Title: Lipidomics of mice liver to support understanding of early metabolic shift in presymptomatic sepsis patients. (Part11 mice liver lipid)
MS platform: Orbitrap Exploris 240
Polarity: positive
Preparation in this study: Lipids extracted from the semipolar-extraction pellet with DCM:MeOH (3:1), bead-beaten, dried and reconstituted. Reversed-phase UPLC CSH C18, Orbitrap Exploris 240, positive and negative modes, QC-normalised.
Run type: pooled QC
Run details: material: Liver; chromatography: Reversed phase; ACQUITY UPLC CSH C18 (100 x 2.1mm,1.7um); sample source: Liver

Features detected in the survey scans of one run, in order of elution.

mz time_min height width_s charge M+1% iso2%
671.153 8.21 3.8e5 8 - - -
738.505 8.22 3.4e6 10 1 44 -
792.551 8.22 1.7e6 9 1 58 -
1220.199 8.22 1.6e6 9 1 115 -
785.683 8.22 6.6e5 5 - - -
801.478 8.22 4.3e5 5 - - -
823.462 8.22 3.8e5 6 - - -
822.541 8.23 2.0e6 8 - - -
1224.197 8.23 8.4e5 10 1 49 -
868.538 8.23 6.9e5 8 - - -
736.500 8.23 5.1e5 3 - - -
1075.288 8.23 4.9e5 3 - - -
1074.285 8.23 3.8e5 6 - - -
941.286 8.24 5.4e5 8 1 51 -
669.155 8.24 5.1e5 10 - - -
1208.183 8.24 4.1e5 7 1 66 -
874.555 8.24 3.8e5 6 - - -
968.543 8.24 3.7e5 6 - - -
987.219 8.25 1.1e6 15 1 93 -
1192.167 8.25 7.3e5 9 - - -
990.215 8.25 4.7e5 8 1 39 -
1132.200 8.25 4.4e5 10 - - -
748.528 8.26 4.2e6 8 1 48 16
797.162 8.26 1.3e6 8 1 73 64
808.260 8.26 9.8e5 7 1 36 -
802.247 8.26 4.2e5 8 - - -
722.273 8.26 3.9e5 7 - - -
759.219 8.26 3.6e5 5 - - -
1105.171 8.27 2.8e6 8 1 95 62
758.221 8.27 4.2e5 9 - - -
803.249 8.27 3.6e5 9 - - -
818.278 8.28 3.1e6 10 1 74 60
1104.170 8.28 2.5e6 9 - - -
781.187 8.28 1.2e6 8 1 71 58
989.215 8.28 6.5e5 14 - - -
1160.233 8.28 5.8e5 9 1 113 96
986.220 8.29 1.1e6 15 - - -
832.294 8.29 9.1e5 7 1 77 66
968.266 8.29 6.5e5 10 - - -
984.236 8.29 6.0e5 11 - - -
1133.201 8.29 5.5e5 8 1 88 43
546.486 8.30 5.1e5 9 1 45 -
985.236 8.31 6.0e5 14 - - -
918.608 8.31 3.6e5 7 - - -
728.266 8.33 9.8e5 7 1 70 47
967.283 8.33 7.8e5 6 - - -
524.504 8.33 7.4e5 8 1 42 -
942.228 8.33 7.1e5 9 - - -
969.260 8.33 5.5e5 10 1 79 53
1014.248 8.33 4.4e5 9 1 92 74
966.281 8.34 7.0e5 6 - - -
704.234 8.35 9.9e5 8 1 34 -
506.493 8.35 6.4e5 7 1 31 -
940.229 8.36 8.9e5 10 1 85 -
792.593 8.36 5.8e5 14 1 57 -
300.145 8.37 4.5e5 92 - - -
778.538 8.41 2.7e6 9 1 50 -
606.509 8.41 1.7e6 8 1 39 12
677.454 8.41 1.2e6 7 1 49 17
837.199 8.41 1.1e6 11 1 74 42
814.561 8.41 3.6e5 7 - - -
815.628 8.41 3.6e5 8 1 60 -
627.439 8.42 2.1e6 7 1 34 16
611.465 8.42 1.9e6 8 1 44 11
661.480 8.42 1.3e6 7 1 49 13
836.197 8.42 1.3e6 13 - - -
656.525 8.42 1.1e6 8 1 49 -
818.566 8.42 8.4e5 7 1 54 17
371.241 8.42 6.0e5 24 1 23 -
794.564 8.42 5.2e5 9 - - -
780.490 8.42 4.4e5 10 1 53 -
764.520 8.44 2.6e6 10 1 48 -
864.230 8.44 8.2e5 14 1 81 68
634.541 8.44 7.1e5 7 1 49 -
684.557 8.44 5.6e5 7 1 48 -
833.586 8.44 5.3e5 10 - - -
1484.069 8.44 3.5e5 6 1 96 41
826.490 8.46 5.4e5 11 1 53 -
848.472 8.46 4.8e5 11 - - -
786.503 8.47 5.7e5 11 1 48 -
702.214 8.47 4.9e5 3 - - -
1046.204 8.48 9.3e5 9 - - -
774.544 8.48 8.7e5 11 1 50 17
853.248 8.48 8.3e5 12 - - -
1044.204 8.48 8.2e5 10 1 101 -
283.206 8.50 4.8e5 13 - - -
1047.203 8.51 5.6e5 9 1 65 -
822.601 8.52 9.8e5 12 1 53 -
596.169 8.55 2.5e6 8 1 54 40
1062.217 8.56 4.6e5 15 1 86 87
282.905 8.58 3.9e5 34 - - -
768.590 8.63 3.6e6 11 1 51 -
982.185 8.64 4.7e6 10 1 94 82
961.101 8.64 4.1e5 8 - - -
980.168 8.64 3.5e5 9 1 93 -
1010.216 8.65 2.9e6 9 1 96 94
766.538 8.66 3.9e6 14 1 49 -
996.200 8.66 1.8e6 9 1 89 87
975.083 8.66 1.0e6 9 1 86 88
938.248 8.67 8.7e5 11 - - -
834.601 8.68 2.9e6 11 1 52 -
1074.287 8.68 1.5e6 9 1 99 96
939.249 8.68 8.3e5 11 1 89 -
889.232 8.68 4.3e5 9 - - -
890.234 8.68 3.9e5 9 1 85 39
960.108 8.68 3.9e5 7 - - -
875.182 8.69 1.9e6 9 1 86 75
910.218 8.70 2.6e6 11 1 84 75
728.266 8.70 9.3e5 14 1 71 50
754.538 8.70 4.2e5 9 1 53 -
853.233 8.71 8.3e5 9 1 77 -
834.220 8.72 5.1e5 9 1 81 -
941.246 8.72 4.2e5 11 - - -
880.261 8.74 6.8e5 11 1 87 76
794.566 8.78 4.2e5 12 1 49 -
760.200 8.80 1.0e6 10 1 66 60
1149.306 8.80 9.3e5 9 1 90 61
1148.305 8.80 7.6e5 10 - - -
794.606 8.81 3.6e6 14 1 55 12
706.541 8.89 5.4e5 9 1 48 17
711.496 8.89 4.2e5 8 1 55 -
1161.233 8.90 3.7e6 11 - - -
1163.232 8.90 2.5e6 11 - - -
632.525 8.90 2.2e6 9 1 47 13
1146.216 8.90 1.3e6 9 1 101 103
660.557 8.90 8.8e5 7 - - -
1165.229 8.90 8.8e5 10 1 48 16
985.238 8.90 5.2e5 20 - - -
727.471 8.90 3.6e5 10 1 53 25
1132.201 8.91 4.1e6 9 1 97 99
637.481 8.91 1.7e6 8 1 49 14
653.454 8.91 1.5e6 7 1 42 15
1127.099 8.91 5.5e5 10 1 79 -
1130.186 8.91 4.8e5 9 1 105 -
1126.101 8.92 4.8e5 11 - - -
661.481 8.92 4.0e5 11 - - -
1162.232 8.94 3.9e6 11 - - -
1160.233 8.94 3.6e6 11 - - -
1164.230 8.94 1.8e6 11 - - -
1149.216 8.94 8.3e5 9 1 66 -
661.560 8.94 4.4e5 7 - - -
746.509 8.95 4.6e5 9 1 47 -
656.526 8.95 4.2e5 11 1 48 -
1125.100 8.96 5.1e5 10 - - -
798.601 8.97 2.4e6 14 1 50 -
832.582 8.97 6.9e5 8 - - -
820.623 8.98 5.5e5 7 1 38 -
941.559 8.98 4.8e5 10 1 51 -
224.128 8.99 1.2e6 150 - - -
437.279 8.99 6.2e5 8 - - -
887.569 8.99 3.7e5 7 1 72 -
731.606 9.00 4.4e6 9 1 47 17
924.571 9.00 1.2e6 9 1 68 -
857.083 9.00 1.1e6 8 - - -
949.179 9.00 7.8e5 9 - - -
986.539 9.00 6.9e5 10 - - -
1018.556 9.00 6.3e5 10 - - -
914.540 9.00 6.1e5 10 1 53 -
845.589 9.00 5.5e5 8 - - -
208.654 9.00 5.2e5 9 - - -
1296.375 9.00 4.6e5 6 2 140 -
1078.284 9.00 4.0e5 9 - - -
992.561 9.00 3.9e5 8 1 85 -
1270.869 9.00 3.6e5 3 2 86 -
872.557 9.01 5.1e6 8 1 60 25
744.590 9.01 2.3e6 10 1 50 14
918.554 9.01 1.5e6 11 1 64 30
990.562 9.01 9.5e5 8 - - -
835.520 9.01 9.2e5 9 - - -
853.573 9.01 7.9e5 8 2 109 -
947.179 9.01 7.0e5 10 - - -
959.277 9.01 5.0e5 10 - - -
954.550 9.01 4.6e5 10 1 86 -
972.293 9.01 3.5e5 9 - - -
202.078 9.02 2.9e6 11 - - -
886.341 9.02 2.5e6 9 1 77 76
203.086 9.02 8.0e5 11 - - -
892.652 9.02 5.2e5 9 1 74 -
888.070 9.02 4.5e5 8 2 60 -
501.756 9.02 4.3e5 5 2 53 -
957.151 9.02 3.8e5 9 - - -
903.575 9.02 3.6e5 8 1 56 -
982.311 9.03 2.3e6 10 1 87 88
909.228 9.03 1.5e6 9 - - -
931.198 9.03 7.7e5 10 1 71 81
1050.203 9.03 5.7e5 13 - - -
907.689 9.03 4.5e5 10 - - -
916.544 9.03 4.0e5 8 1 47 -
1273.882 9.03 3.8e5 5 - - -
714.250 9.04 3.4e6 9 1 71 62
834.683 9.04 3.0e6 8 1 43 -
968.296 9.04 1.5e6 10 1 85 74
801.161 9.04 1.5e6 9 1 82 -
792.553 9.04 8.1e5 9 - - -
846.092 9.04 7.8e5 6 2 54 -
948.177 9.04 6.9e5 8 - - -
954.155 9.04 6.9e5 10 1 90 77
1086.251 9.04 4.5e5 16 - - -
890.340 9.04 4.3e5 8 - - -
875.563 9.04 4.2e5 9 - - -
933.257 9.04 4.0e5 8 - - -
754.538 9.05 4.1e6 10 1 61 -
910.222 9.05 2.1e6 11 1 76 67
1075.297 9.05 9.0e5 10 1 102 63
908.239 9.05 8.8e5 9 - - -
436.778 9.05 8.6e5 10 1 23 -
971.297 9.05 6.4e5 10 - - -
1074.297 9.05 6.4e5 10 - - -
839.617 9.05 6.2e5 10 - - -
371.240 9.05 4.5e5 20 - - -
987.543 9.05 4.4e5 11 - - -
203.081 9.05 4.1e5 9 - - -
954.280 9.07 4.6e6 10 1 84 71
1072.233 9.07 1.8e6 14 1 79 -
1075.225 9.07 8.7e5 11 1 65 30
896.209 9.07 6.6e5 8 - - -
991.566 9.07 5.7e5 11 - - -
1019.561 9.07 4.3e5 10 - - -
1071.219 9.07 3.8e5 8 - - -
1049.202 9.08 1.3e6 14 - - -
750.543 9.09 2.1e6 12 1 48 -
772.526 9.09 7.1e5 8 1 42 -
793.556 9.09 4.2e5 10 - - -
860.616 9.10 5.6e6 11 1 62 18
756.550 9.10 3.2e6 10 1 41 -
768.554 9.10 2.2e6 11 1 48 17
1100.266 9.10 1.6e6 11 1 86 86
1087.251 9.10 5.3e5 15 1 94 -
1074.227 9.12 1.2e6 16 - - -
654.211 9.13 5.2e5 9 1 55 36
637.480 9.17 8.7e5 10 1 51 -
770.605 9.19 5.6e5 15 1 56 -
632.525 9.20 1.1e6 10 1 42 13
653.454 9.20 7.3e5 9 1 40 16
594.244 9.21 3.5e6 9 1 51 33
950.248 9.21 7.3e5 9 1 83 74
660.556 9.21 4.4e5 10 - - -
922.218 9.22 9.6e5 9 1 74 68
820.204 9.28 7.2e5 10 1 75 70
1194.817 9.28 3.8e5 8 1 70 -
792.554 9.34 8.5e5 10 - - -
952.303 9.34 5.7e5 18 - - -
981.334 9.34 5.3e5 14 - - -
891.277 9.34 3.5e5 7 - - -
760.238 9.35 3.1e6 10 1 63 56
832.582 9.35 3.7e5 8 - - -
743.544 9.36 3.8e5 5 - - -
711.576 9.37 6.8e5 11 - - -
724.587 9.37 6.0e5 7 1 47 -
793.556 9.37 5.6e5 9 - - -
893.299 9.37 4.3e5 56 - - -
834.219 9.38 4.9e6 8 1 73 69
703.469 9.38 2.8e6 12 1 49 21
880.534 9.38 6.9e5 16 1 58 -
866.526 9.38 4.5e5 5 - - -
687.496 9.40 2.7e6 11 1 60 -
840.527 9.40 8.0e5 13 - - -
890.280 9.40 6.6e5 6 - - -
400.272 9.40 5.5e5 5 - - -
700.527 9.40 4.5e5 9 1 59 -
846.541 9.40 4.1e5 6 - - -
854.247 9.40 4.0e5 9 - - -
781.563 9.40 3.6e5 3 - - -
783.067 9.41 1.9e6 10 1 21 -
772.074 9.41 1.8e6 10 - - -
851.558 9.41 1.1e6 12 - - -
780.062 9.42 2.0e6 10 - - -
1151.861 9.42 1.2e6 5 2 74 -
814.053 9.42 8.3e5 8 - - -
784.574 9.43 3.7e6 11 - - -
710.573 9.43 1.4e6 13 - - -
1186.356 9.43 1.2e6 6 2 80 -
1447.073 9.43 9.8e5 7 1 80 -
834.510 9.43 5.8e5 8 - - -
974.498 9.43 3.6e5 7 - - -
798.600 9.44 2.2e6 10 - - -
844.537 9.44 2.1e6 13 1 61 -
916.548 9.44 1.2e6 12 1 56 61
984.238 9.44 1.1e6 14 1 97 91
833.673 9.44 9.1e5 11 1 59 -
867.542 9.44 8.0e5 12 - - -
1162.860 9.44 6.6e5 9 - - -
847.545 9.44 6.1e5 12 - - -
1148.215 9.44 4.7e5 15 - - -
1148.302 9.44 4.4e5 3 1 110 -
1104.170 9.45 5.3e6 12 1 99 106
771.576 9.45 1.7e6 10 1 76 -
1160.233 9.45 1.5e6 8 1 93 -
804.160 9.45 1.1e6 11 - - -
848.047 9.45 1.1e6 7 - - -
944.540 9.45 9.0e5 12 1 57 -
841.529 9.45 7.0e5 8 1 65 -
1151.365 9.45 6.1e5 7 - - -
850.556 9.46 1.9e6 11 - - -
779.558 9.46 1.9e6 10 1 58 -
800.546 9.46 1.8e6 8 1 26 -
730.539 9.46 1.8e6 10 1 62 -
1074.286 9.46 9.9e5 10 1 96 96
908.242 9.46 7.6e5 8 - - -
819.151 9.46 6.5e5 7 - - -
1193.844 9.46 6.2e5 6 - - -
818.639 9.46 6.0e5 14 1 61 -
503.107 9.46 5.5e5 7 - - -
762.544 9.46 5.1e5 7 - - -
204.567 9.46 4.6e5 10 - - -
300.062 9.46 4.2e5 3 - - -
741.194 9.47 3.3e6 9 - - -
893.212 9.47 3.0e6 13 - - -
818.381 9.47 2.5e6 9 - - -
866.267 9.47 2.1e6 9 1 76 31
850.308 9.47 2.1e6 10 - - -
819.199 9.47 2.1e6 8 - - -
1185.352 9.47 1.3e6 8 2 129 -
912.527 9.47 1.3e6 12 - - -
399.770 9.47 1.2e6 10 2 50 -
863.325 9.47 1.1e6 10 - - -
813.551 9.47 9.3e5 10 1 58 -
1159.348 9.47 6.6e5 6 2 134 -
844.294 9.47 6.1e5 8 - - -
988.235 9.47 3.9e5 8 - - -
891.211 9.48 4.1e6 12 - - -
799.602 9.48 1.1e6 8 - - -
911.223 9.48 8.1e5 14 - - -
204.573 9.48 5.3e5 9 - - -
205.072 9.48 5.0e5 8 - - -
429.089 9.48 4.6e5 8 - - -
689.501 9.48 4.0e5 9 - - -
952.305 9.48 3.7e5 10 - - -
299.062 9.49 1.8e6 8 - - -
877.341 9.49 1.4e6 10 1 54 -
359.028 9.49 1.4e6 8 - - -
909.231 9.49 9.4e5 11 - - -
845.293 9.49 8.7e5 10 - - -
821.199 9.49 5.8e5 6 - - -
227.449 9.49 5.5e5 12 - - -
1160.351 9.49 5.3e5 9 - - -
893.298 9.49 5.2e5 4 - - -
204.823 9.49 4.8e5 8 - - -
783.638 9.49 4.7e5 14 - - -
297.082 9.49 4.5e5 11 - - -
204.818 9.49 4.4e5 5 - - -
864.266 9.50 3.2e6 8 1 86 -
860.328 9.50 3.0e6 9 1 78 60
819.178 9.50 2.7e6 8 1 72 45
948.178 9.50 1.4e6 8 - - -
839.211 9.50 1.1e6 10 - - -
971.296 9.50 9.9e5 11 - - -
913.528 9.50 8.4e5 11 - - -
819.410 9.50 7.1e5 6 - - -
911.218 9.50 6.3e5 5 1 84 -
821.379 9.50 6.2e5 6 - - -
268.978 9.50 5.6e5 10 - - -
415.037 9.50 4.4e5 7 - - -
308.025 9.50 4.2e5 8 - - -
982.311 9.51 4.8e6 10 1 77 79
892.213 9.51 3.6e6 13 - - -
801.161 9.51 3.3e6 13 - - -
802.162 9.51 2.8e6 12 1 78 -
742.196 9.51 2.4e6 9 - - -
825.274 9.51 2.3e6 8 1 30 -
968.294 9.51 2.2e6 10 1 85 -
819.381 9.51 2.0e6 10 - - -
743.194 9.51 1.9e6 10 1 49 23
203.086 9.51 1.6e6 11 - - -
915.117 9.51 1.4e6 9 1 77 -
947.180 9.51 1.4e6 8 - - -
910.225 9.51 1.1e6 12 - - -
840.210 9.51 1.1e6 9 1 57 -
918.116 9.51 8.1e5 6 1 41 -
987.235 9.51 7.0e5 12 - - -
805.160 9.51 6.4e5 12 - - -
820.585 9.51 6.4e5 16 - - -
445.120 9.51 6.3e5 8 - - -
921.203 9.51 6.3e5 11 - - -
803.256 9.51 5.7e5 8 - - -
389.397 9.51 4.5e5 61 - - -
864.318 9.51 4.1e5 10 - - -
874.343 9.53 3.4e6 10 1 80 68
355.070 9.53 9.7e5 10 1 39 -
851.309 9.53 8.9e5 8 - - -
859.306 9.53 7.3e5 8 - - -
285.010 9.53 6.3e5 7 - - -
832.293 9.53 6.2e5 10 - - -
940.229 9.53 4.2e5 6 - - -
281.051 9.53 4.0e5 10 - - -
949.179 9.54 1.3e6 8 1 53 32
953.249 9.54 6.5e5 9 - - -
752.561 9.54 4.8e5 6 - - -
729.124 9.54 4.2e5 9 - - -
834.295 9.54 3.6e5 3 - - -
922.217 9.55 5.7e6 8 1 82 73
937.234 9.55 1.9e6 7 - - -
933.202 9.55 1.6e6 8 1 44 -
931.199 9.55 1.4e6 9 1 90 -
1004.257 9.55 1.2e6 16 - - -
1073.231 9.55 5.4e5 7 - - -
1029.300 9.55 5.3e5 5 - - -
901.184 9.55 4.9e5 9 - - -
972.293 9.55 4.7e5 10 - - -
1000.268 9.56 3.4e6 9 - - -
